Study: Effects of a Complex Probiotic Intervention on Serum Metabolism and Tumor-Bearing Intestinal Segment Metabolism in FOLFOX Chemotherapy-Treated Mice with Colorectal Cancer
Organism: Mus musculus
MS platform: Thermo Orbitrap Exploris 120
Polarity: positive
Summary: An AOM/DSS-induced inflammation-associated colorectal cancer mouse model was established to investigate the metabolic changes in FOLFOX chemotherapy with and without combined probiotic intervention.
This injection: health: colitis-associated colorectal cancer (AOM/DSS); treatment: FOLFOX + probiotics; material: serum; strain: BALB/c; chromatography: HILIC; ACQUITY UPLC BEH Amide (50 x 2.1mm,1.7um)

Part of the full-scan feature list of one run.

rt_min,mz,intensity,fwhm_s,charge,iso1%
1.53,779.605,1.4e6,13,1,51
1.53,422.327,3.4e5,9,1,35
1.53,203.015,2.8e5,7,-,-
1.53,808.719,2.2e5,12,-,-
1.53,104.070,2.0e5,26,-,-
1.53,1117.083,1.0e5,6,-,-
1.54,90.297,1.0e6,5,-,-
1.54,116.107,5.4e5,3,-,-
1.54,845.594,4.1e5,12,-,-
1.54,808.740,3.3e5,11,-,-
1.54,791.604,2.5e5,9,-,-
1.54,177.066,1.5e5,13,-,-
1.54,814.817,1.4e5,4,-,-
1.54,1088.748,1.4e5,9,-,-
1.54,1087.088,1.1e5,6,-,-
1.54,719.100,9.9e4,7,-,-
1.54,201.911,8.9e4,5,-,-
1.55,821.653,4.1e5,19,-,-
1.55,852.643,2.5e5,11,-,-
1.55,1038.077,1.5e5,6,-,-
1.55,553.558,1.4e5,4,-,-
1.55,310.550,9.4e4,5,-,-
1.56,78.399,2.0e6,5,-,-
1.56,827.702,9.0e5,11,1,51
1.56,793.621,6.4e5,11,1,48
1.56,174.128,1.6e5,23,-,-
1.56,999.078,1.6e5,8,-,-
1.56,744.551,1.2e5,7,-,-
1.56,366.548,1.2e5,3,-,-
1.56,1070.416,1.2e5,12,-,-
1.56,929.074,1.1e5,8,-,-
1.56,90.744,1.1e5,5,-,-
1.57,90.521,2.6e6,10,-,-
1.57,90.633,6.2e5,10,-,-
1.57,88.853,3.4e5,12,-,-
1.57,814.607,2.3e5,9,-,-
1.57,849.625,2.0e5,9,-,-
1.57,88.964,1.6e5,10,-,-
1.57,203.423,1.2e5,7,-,-
1.58,398.326,2.8e6,8,1,23
1.58,90.186,2.2e6,11,-,-
1.58,90.297,1.2e6,6,-,-
1.58,133.072,1.1e6,5,-,-
1.58,271.092,7.9e5,5,1,15
1.58,826.686,2.2e5,10,-,-
1.58,87.519,1.1e5,7,-,-
1.59,102.128,3.2e6,23,1,7
1.59,155.054,2.8e5,3,-,-
1.59,803.691,1.6e5,3,-,-
1.59,981.410,1.2e5,7,-,-
1.60,78.399,2.4e6,3,-,-
1.60,78.175,1.1e6,3,-,-
1.60,705.653,2.8e5,5,-,-
1.60,720.608,2.2e5,11,-,-
1.60,89.962,2.2e5,9,-,-
1.60,785.747,1.5e5,3,-,-
1.60,908.078,1.3e5,4,-,-
1.60,97.039,1.2e5,4,-,-
1.60,709.602,1.1e5,5,-,-
1.60,822.070,1.1e5,5,-,-
1.60,132.455,9.8e4,3,-,-
1.62,394.295,7.1e5,8,1,30
1.62,464.386,2.6e5,8,-,-
1.62,78.622,2.2e5,9,-,-
1.62,908.745,1.6e5,6,-,-
1.62,199.180,1.3e5,15,-,-
1.63,78.287,7.5e5,3,-,-
1.63,997.745,1.8e5,9,-,-
1.63,365.550,1.6e5,4,-,-
1.63,205.086,1.4e5,7,-,-
1.63,126.055,1.3e5,11,-,-
1.63,1118.576,1.3e5,5,-,-
1.63,498.058,1.1e5,7,-,-
1.64,81.290,2.3e6,3,-,-
1.64,691.575,4.6e5,7,-,-
1.64,130.065,4.4e5,6,-,-
1.65,114.055,2.4e5,11,-,-
1.65,879.067,1.8e5,7,-,-
1.66,302.088,4.9e5,11,-,-
1.66,126.022,3.2e5,4,-,-
1.67,139.050,2.8e6,3,-,-
1.67,102.128,2.8e6,5,-,-
1.67,81.066,2.6e6,5,-,-
1.67,194.081,2.3e6,3,-,-
1.67,79.230,1.4e6,5,-,-
1.67,79.452,1.1e6,8,-,-
1.67,79.008,1.1e6,3,-,-
1.67,112.050,7.5e5,3,-,-
1.67,144.065,2.6e5,7,-,-
1.68,771.639,2.0e6,5,1,51
1.68,773.653,2.0e6,4,1,45
1.68,751.575,1.8e6,4,1,72
1.68,708.597,1.4e6,15,-,-
1.68,396.311,1.4e6,8,-,-
1.68,84.181,1.4e6,3,-,-
1.68,797.653,1.3e6,12,-,-
1.68,851.638,1.2e6,2,-,-
1.68,87.295,1.1e6,11,-,-
1.68,739.578,1.0e6,3,-,-
1.68,87.071,7.2e5,7,-,-
